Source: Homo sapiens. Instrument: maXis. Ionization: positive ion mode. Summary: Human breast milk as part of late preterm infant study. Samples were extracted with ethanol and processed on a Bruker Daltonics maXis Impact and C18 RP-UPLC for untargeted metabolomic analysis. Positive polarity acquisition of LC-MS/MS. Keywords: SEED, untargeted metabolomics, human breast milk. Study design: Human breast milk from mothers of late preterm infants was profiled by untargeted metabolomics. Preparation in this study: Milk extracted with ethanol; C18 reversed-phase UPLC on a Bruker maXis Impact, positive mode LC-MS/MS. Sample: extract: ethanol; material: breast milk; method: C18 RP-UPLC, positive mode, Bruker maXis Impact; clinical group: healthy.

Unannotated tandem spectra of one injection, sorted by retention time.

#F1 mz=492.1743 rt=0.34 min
365.1079=4%
165.0572=4%
163.0604=10%
151.0589=4%
150.0567=100%
148.0612=19%
145.0477=7%
136.0776=4%
133.0309=34%
130.0468=8%
104.0502=21%
102.0542=7%
91.0388=5%

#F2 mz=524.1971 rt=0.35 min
183.0847=9%
182.0801=100%
166.0576=8%
165.0535=97%
147.0429=9%
137.0780=7%
136.0744=75%
123.0431=10%
119.0481=4%

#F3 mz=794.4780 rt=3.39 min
794.4784=98%
681.3872=4%
677.4020=3%
584.3411=5%
549.3418=5%
473.2625=5%
472.2602=24%
471.2561=100%
454.2303=11%
374.2016=5%
357.1765=3%
356.1909=4%
355.1776=4%
354.1758=18%
324.2288=5%
246.1441=14%
229.1178=5%
228.1316=5%
226.1178=30%
211.1427=14%
198.1214=4%
183.1493=8%

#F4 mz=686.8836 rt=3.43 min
615.3661=13%
572.8309=44%
572.3316=56%
519.2685=18%
504.7850=10%
470.7750=12%
470.2730=16%
456.7786=10%
456.2773=20%
449.2307=10%
448.2323=24%
415.2547=12%
414.2298=10%
413.7326=32%
379.2327=9%
379.1688=13%
377.2282=9%
365.7052=18%
365.2054=44%
334.1896=15%
308.1810=15%
298.1782=10%
282.1804=30%
252.1069=26%
237.1217=20%
231.1160=12%
230.1123=100%
212.1047=12%
211.1425=28%
205.1183=16%
202.1177=18%
195.0769=27%
183.1485=51%
136.0755=26%
119.0803=58%
110.0733=12%

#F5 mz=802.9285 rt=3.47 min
780.4249=4%
726.3632=6%
709.3361=6%
598.3023=5%
581.2778=5%
555.3134=5%
470.2432=5%
453.2202=4%
436.2555=8%
377.2188=5%
346.1786=17%
345.1770=100%
339.2021=4%
328.1515=8%
327.1657=8%
248.1237=9%
231.0970=5%
230.1130=6%
227.1205=6%
226.1178=48%
198.1230=11%
183.1478=7%
115.0860=5%

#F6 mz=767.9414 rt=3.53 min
767.9416=100%
760.4222=5%
759.4137=22%
711.4009=6%
663.3801=5%
662.8635=8%
661.3432=7%
660.3466=30%
643.3174=5%
607.3353=10%
606.8347=33%
606.3340=41%
606.2769=5%
563.3019=4%
557.8078=6%
552.3141=16%
548.8077=4%
453.2465=16%
400.2314=14%
383.2042=13%
354.1780=20%
325.2267=5%
324.2323=14%
227.1214=5%
226.1180=24%
212.1442=7%
211.1422=69%
198.1229=7%
184.1500=4%
183.1484=24%
126.0596=5%
86.0959=7%

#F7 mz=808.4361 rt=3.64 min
729.4046=53%
692.3555=40%
691.3531=100%
631.3207=35%
615.3615=27%
578.2679=66%
576.2936=24%
572.8279=39%
572.3307=50%
525.7709=30%
519.2690=27%
476.7383=43%
476.2374=92%
450.2099=36%
448.2321=49%
428.2130=32%
427.7116=70%
426.2352=29%
413.7231=42%
365.2055=48%
346.1790=27%
334.1872=26%
332.1821=43%
298.1750=35%
282.1798=34%
280.1657=67%
252.1088=46%
230.1127=41%
211.1434=49%
205.1179=55%
197.1281=29%
183.1488=59%
169.1324=50%
136.0752=62%
110.0704=35%
101.0706=25%

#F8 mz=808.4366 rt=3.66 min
730.4109=27%
729.4056=50%
692.3555=42%
691.3521=100%
578.2717=64%
576.8012=27%
576.2983=34%
572.8344=32%
572.3281=40%
525.7731=39%
476.7374=36%
476.2357=84%
456.2740=29%
448.2294=49%
428.2154=31%
427.7113=60%
426.2332=27%
415.2596=32%
413.7242=48%
365.2045=51%
346.1791=30%
332.1823=52%
298.1772=38%
282.1804=44%
280.1656=75%
252.1085=40%
230.1127=43%
212.1040=34%
211.1445=55%
205.1177=68%
197.1252=32%
183.1493=62%
169.1328=41%
136.0749=80%
110.0708=38%
101.0695=29%

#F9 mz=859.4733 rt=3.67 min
839.4489=5%
781.4264=5%
780.4264=8%
698.3768=5%
697.3712=12%
598.3063=6%
583.3298=3%
555.3130=9%
470.2439=5%
437.2573=4%
436.2565=7%
347.1794=4%
346.1799=21%
345.1774=100%
342.1855=3%
328.1500=8%
327.1655=8%
248.1242=10%
242.1508=6%
231.1000=3%
230.1159=4%
227.1200=4%
226.1186=35%
211.1446=3%
198.1215=6%
183.1510=7%

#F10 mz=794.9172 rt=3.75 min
781.4272=5%
780.4292=13%
710.3349=7%
709.3355=25%
598.3027=5%
582.2815=6%
581.2786=15%
555.3124=8%
535.3224=8%
470.2414=5%
453.2243=11%
439.2402=5%
438.2335=31%
437.2585=6%
436.2573=31%
408.2588=7%
388.1626=5%
377.2184=16%
356.1969=7%
346.1783=25%
345.1770=100%
341.1830=8%
328.1519=6%
327.1676=10%
323.1696=18%
322.1776=8%
295.1794=6%
294.1846=10%
260.1057=6%
257.1216=5%
248.1235=10%
230.1132=7%
227.1201=11%
226.1181=67%
198.1247=12%
183.1486=10%

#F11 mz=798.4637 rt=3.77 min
723.4423=4%
721.4196=4%
628.3701=4%
624.3788=10%
581.2754=4%
536.3375=5%
535.3244=18%
523.3084=6%
511.2872=5%
493.2751=5%
487.7886=6%
440.2475=6%
439.2397=23%
438.2363=100%
437.2661=5%
436.2575=14%
431.2470=5%
423.2413=4%
422.2413=9%
346.1782=5%
345.1808=14%
341.1806=12%
327.1696=7%
325.1823=11%
324.1779=9%
323.1715=54%
305.1623=4%
295.1758=16%
227.1059=12%
226.1176=47%
212.1376=9%
198.1237=4%
169.1342=4%
126.0531=5%
116.0694=6%
115.0865=5%

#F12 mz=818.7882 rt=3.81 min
753.4094=6%
753.0801=9%
752.7430=19%
752.4017=14%
740.4398=8%
715.7104=6%
715.3829=13%
715.0458=15%
714.7094=10%
699.3381=6%
650.0065=9%
649.6680=7%
649.3298=9%
600.2688=10%
565.3026=10%
508.3496=7%
452.2126=7%
422.2427=7%
409.2799=10%
340.1868=12%
313.2328=7%
312.2279=24%
310.2108=12%
283.1303=14%
227.1027=12%
226.1183=61%
211.1430=12%
200.1451=9%
199.1432=100%
198.1218=17%
197.1284=21%
183.1490=8%
172.1523=8%
171.1487=58%
169.1331=36%
136.0752=12%

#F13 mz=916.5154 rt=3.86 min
781.4299=4%
780.4279=9%
697.3718=6%
696.4130=3%
598.3037=4%
555.3152=8%
436.2561=8%
355.2343=6%
346.1801=17%
345.1770=100%
328.1499=6%
327.1664=6%
248.1239=5%
227.1209=3%
226.1182=29%
198.1227=4%
183.1484=4%

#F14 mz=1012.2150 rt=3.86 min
1012.2175=28%
995.5240=21%
825.4622=20%
783.9166=19%
783.4132=40%
782.9144=38%
764.4154=28%
763.4099=54%
735.9117=62%
735.4144=52%
729.4056=33%
711.4036=28%
701.8818=21%
701.3785=44%
687.3842=29%
645.3387=33%
644.8398=43%
599.3219=21%
598.3174=39%
567.2895=28%
523.2986=30%
522.7964=61%
485.2376=63%
448.2336=23%
426.2362=49%
408.2250=23%
372.1511=78%
316.1875=32%
298.1748=37%
280.1651=36%
243.1084=100%
230.1135=30%
226.0811=35%
197.1295=21%
169.1325=22%
132.0758=31%

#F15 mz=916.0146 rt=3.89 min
781.4328=5%
780.4278=8%
697.3752=5%
696.4098=3%
598.3035=3%
565.3690=3%
555.3188=7%
470.2409=3%
438.2385=4%
436.2555=9%
408.2603=3%
355.2344=7%
347.1825=3%
346.1804=20%
345.1772=100%
328.1526=6%
327.1680=6%
323.1716=3%
248.1260=6%
231.0973=4%
230.1130=3%
227.1225=5%
226.1186=30%
198.1240=7%
183.1480=3%
115.0864=3%

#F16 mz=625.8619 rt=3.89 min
624.0361=18%
623.0336=100%
622.0289=43%
552.3132=5%
541.0089=7%
540.0065=7%
477.9891=4%
453.2468=8%
376.1877=3%
354.1768=11%
261.1227=6%
233.1277=12%
226.1188=5%
211.1438=5%
116.0692=11%

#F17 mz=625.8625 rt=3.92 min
624.0364=18%
623.0335=100%
622.0299=35%
541.0081=9%
540.0090=5%
477.9912=3%

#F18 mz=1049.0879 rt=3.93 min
1046.5977=3%
1045.5897=7%
1044.5901=14%
1035.5682=5%
839.9571=4%
839.4555=5%
834.4581=4%
826.4440=4%
763.4110=7%
757.9177=4%
736.4127=4%
735.9128=7%
735.4119=10%
729.4105=4%
711.4077=5%
701.3715=4%
601.3205=5%
600.3209=12%
598.3250=6%
551.3168=4%
523.2969=4%
522.7943=6%
501.2472=5%
485.2380=7%
439.2376=24%
438.2358=100%
436.2555=9%
426.2369=4%
356.1921=4%
341.1814=9%
323.1716=12%
298.1756=4%
280.1655=4%
228.1330=6%
226.1189=9%
197.1274=4%

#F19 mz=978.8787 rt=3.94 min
978.8762=66%
975.0027=14%
974.5052=28%
974.0026=29%
973.5052=46%
875.1528=30%
874.8163=38%
874.4804=21%
793.5059=21%
792.5012=40%
680.4163=16%
679.4178=61%
581.3472=17%
580.3447=63%
481.3217=23%
481.2788=24%
480.3199=75%
452.3213=14%
381.2502=13%
368.2382=24%
367.2345=86%
340.1894=13%
339.2412=18%
314.1901=16%
313.1874=100%
310.2106=20%
285.1929=13%
268.1666=79%
226.1176=61%
211.1454=14%
198.1228=13%
197.1285=19%
185.1292=24%
169.1328=21%
169.0977=38%
101.0699=39%

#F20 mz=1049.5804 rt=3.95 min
1045.5726=11%
996.5288=9%
863.4808=14%
862.4805=14%
785.9511=14%
785.4467=19%
783.9131=9%
783.4094=8%
782.9097=9%
702.3852=9%
701.8793=11%
701.3766=13%
645.3412=11%
644.8411=10%
600.3212=12%
598.3187=12%
572.8298=16%
572.3268=12%
486.2384=11%
485.2359=19%
439.2390=27%
438.2349=100%
426.2350=13%
415.2558=9%
408.2280=9%
372.1507=28%
341.1818=9%
323.1732=14%
298.1769=13%
280.1649=9%
243.1083=27%
226.1163=11%
226.0823=9%
197.1270=10%
169.1326=10%
132.0765=9%

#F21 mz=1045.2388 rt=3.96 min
1045.2356=40%
996.0277=28%
995.5297=32%
987.0249=26%
863.4831=31%
862.4823=65%
785.9496=30%
785.4470=54%
784.9446=63%
783.9169=25%
783.4133=48%
782.9113=54%
729.4074=36%
711.4081=24%
701.8810=34%
701.3811=47%
687.3862=33%
645.3394=36%
644.8370=49%
598.3214=55%
572.8329=38%
572.3308=64%
485.2375=84%
448.2314=23%
438.2339=22%
426.2359=53%
415.2562=24%
372.1519=100%
298.1765=37%
280.1663=35%
243.1083=93%
226.0823=24%
205.1179=25%
197.1280=28%
169.1335=29%
132.0754=26%

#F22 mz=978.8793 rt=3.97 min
978.8790=51%
974.5076=30%
974.0117=54%
973.5129=50%
875.1513=23%
874.8160=28%
874.4783=15%
793.5023=28%
792.4997=52%
680.4208=25%
679.4147=42%
581.3459=22%
580.3450=54%
481.2805=40%
480.3175=59%
478.2668=22%
452.3223=23%
422.2377=18%
381.2502=20%
379.1992=18%
368.2364=19%
367.2331=88%
351.2029=15%
340.1879=23%
339.2461=18%
313.1860=100%
310.2135=32%
268.1671=94%
227.1189=15%
226.1173=46%
198.1218=18%
197.1289=26%
185.1274=30%
169.1325=27%
169.0939=28%
101.0712=40%

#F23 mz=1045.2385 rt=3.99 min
1045.2383=28%
996.0303=27%
995.5261=21%
987.0208=30%
863.4874=22%
862.4775=45%
785.9441=20%
785.4509=49%
784.9456=66%
783.4135=33%
782.9099=49%
729.4108=28%
701.8823=34%
701.3820=30%
687.3801=25%
666.3621=28%
645.3386=23%
644.8411=38%
598.3207=46%
572.8288=37%
572.3321=55%
485.2373=72%
448.2323=29%
438.2373=69%
426.2344=46%
415.2560=25%
372.1504=100%
298.1760=27%
280.1646=28%
243.1087=99%
226.0822=26%
211.1459=21%
205.1163=31%
197.1264=29%
169.1328=26%
132.0772=22%

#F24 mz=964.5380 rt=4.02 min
933.5290=33%
874.4738=35%
865.9678=39%
863.4870=34%
862.4833=69%
784.9453=43%
759.9174=33%
729.4089=64%
710.3866=39%
666.3553=32%
662.3579=33%
661.8629=58%
583.3481=31%
580.8301=30%
580.3322=42%
573.3351=30%
572.8337=71%
572.3315=100%
566.3293=32%
523.7854=38%
448.2316=52%
426.2344=77%
365.2097=31%
356.2172=84%
298.1765=79%
282.1810=39%
280.1646=82%
243.1324=95%
230.1119=48%
215.1388=75%
211.1431=32%
205.1184=61%
197.1270=53%
183.1504=38%
169.1344=54%
136.0741=59%

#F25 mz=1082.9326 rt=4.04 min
1082.9362=71%
1052.5767=46%
1052.0690=34%
938.5286=33%
938.0172=33%
863.4853=41%
862.4824=71%
840.4570=38%
839.9575=56%
839.4559=72%
785.9478=37%
785.4491=70%
784.9457=100%
758.4247=40%
757.9246=54%
729.4131=40%
711.4064=54%
701.8818=38%
701.3836=48%
598.3234=74%
572.8344=54%
572.3315=72%
485.2376=84%
448.2330=33%
426.2363=71%
415.2567=46%
372.1531=35%
356.1949=53%
298.1764=47%
282.1808=32%
280.1657=36%
230.1125=35%
228.1350=31%
205.1182=33%
197.1274=38%
169.1328=41%

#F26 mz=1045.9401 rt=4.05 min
1045.9379=11%
965.5583=14%
956.5748=17%
956.0694=27%
955.5693=18%
907.0394=10%
906.5377=17%
906.0358=18%
889.4926=15%
888.9993=17%
873.5605=14%
857.0046=11%
856.5001=11%
663.4092=10%
663.3797=12%
662.8754=10%
613.8403=19%
613.3420=17%
552.3160=26%
486.2733=14%
468.2633=29%
453.2469=40%
438.2359=29%
415.2385=24%
414.2358=100%
387.2025=26%
369.1942=31%
354.1783=42%
325.1874=16%
300.1703=31%
272.1749=11%
228.1349=10%
226.1188=23%
218.1134=31%
201.0878=13%
200.1022=12%

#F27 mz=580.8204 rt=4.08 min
568.2545=3%
557.2956=4%
494.2380=14%
478.2796=6%
476.2256=5%
472.2050=12%
466.2452=8%
461.2860=4%
449.2235=5%
448.2344=4%
418.2169=4%
365.1927=14%
364.2386=3%
358.1599=8%
357.1764=5%
348.1638=3%
279.1455=3%
252.1539=3%
251.1506=13%
244.0914=12%
230.1203=3%
229.1528=6%
229.1174=23%
226.0801=8%
223.1523=7%
211.1433=9%
202.1278=8%
201.1230=100%
183.1487=8%
178.1342=5%
156.1021=6%
141.0997=8%
117.0746=4%
116.0701=62%
110.0713=32%
86.0981=3%

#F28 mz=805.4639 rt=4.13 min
663.4118=5%
603.3124=3%
553.3184=3%
552.3140=8%
505.2482=6%
504.2464=14%
468.2603=9%
453.2470=12%
407.1979=4%
387.2022=9%
369.1910=13%
355.1816=5%
354.1761=16%
300.1721=12%
272.1743=6%
261.1231=4%
245.1321=14%
244.1289=100%
243.1441=4%
233.1288=7%
227.1030=4%
226.1558=3%
226.1190=15%
147.0760=13%
141.1011=8%
130.0625=4%

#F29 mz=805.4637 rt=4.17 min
762.4705=5%
664.4188=4%
663.4148=7%
648.4417=5%
644.0107=5%
603.3189=4%
553.3183=5%
552.3156=10%
550.3416=5%
505.2467=5%
504.2470=11%
468.2585=10%
454.2415=4%
453.2487=20%
407.1919=6%
387.2042=5%
369.1974=13%
355.1778=7%
354.1779=20%
300.1691=15%
272.1762=9%
270.1430=4%
261.1218=4%
245.1319=16%
244.1285=100%
233.1269=11%
227.1059=5%
226.1600=4%
226.1173=14%
198.1218=4%
185.0409=4%
183.1510=6%
147.0765=16%
141.1024=10%
130.0565=6%
115.0854=4%

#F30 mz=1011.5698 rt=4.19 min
946.5288=6%
905.4899=5%
830.4745=10%
829.9706=9%
825.4361=5%
774.4341=6%
773.9344=13%
773.4272=11%
728.9026=6%
688.8839=12%
688.3850=36%
687.8875=55%
687.3860=100%
624.3759=11%
601.3221=21%
600.3224=42%
583.2902=5%
572.3185=5%
511.2911=20%
502.2506=6%
501.2511=18%
469.2770=20%
453.2465=5%
437.2550=6%
436.2566=26%
408.2708=5%
390.2196=6%
373.1923=9%
327.1637=14%
323.1701=12%
309.1546=7%
257.1255=6%
244.1656=11%
226.1190=20%
211.1445=5%
198.1282=5%
